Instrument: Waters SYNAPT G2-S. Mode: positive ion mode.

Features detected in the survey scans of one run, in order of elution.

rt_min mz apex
4.98 177.055 1.0e4
4.98 479.117 9.1e3
4.98 461.106 8.3e3
4.98 532.028 8.0e3
4.98 179.034 4.7e3
4.98 443.096 4.1e3
4.98 199.021 4.0e3
4.98 209.117 3.8e3
4.98 341.033 3.3e3
4.98 251.164 3.1e3
4.98 523.081 2.7e3
4.98 203.107 2.4e3
4.98 191.107 1.7e3
4.98 196.975 1.6e3
4.98 118.086 1.5e3
5.03 385.146 1.5e3
5.03 453.208 1.3e3
5.17 286.201 1.3e6
5.17 227.128 4.1e4
5.17 249.110 4.6e3
5.17 308.183 4.4e3
5.17 144.102 2.9e3
5.17 125.096 2.1e3
5.17 370.222 1.4e3
5.25 195.912 2.5e3
5.25 407.166 2.5e3
5.25 235.169 2.0e3
5.25 297.167 1.8e3
5.25 159.957 1.3e3
5.25 217.158 1.1e3
5.30 330.227 5.6e3
5.30 239.058 1.7e3
5.30 142.966 1.2e3
5.30 245.076 1.2e3
5.38 199.021 1.3e4
5.38 165.091 1.0e4
5.38 137.060 9.2e3
5.38 133.065 4.6e3
5.38 105.070 3.4e3
5.38 177.090 2.0e3
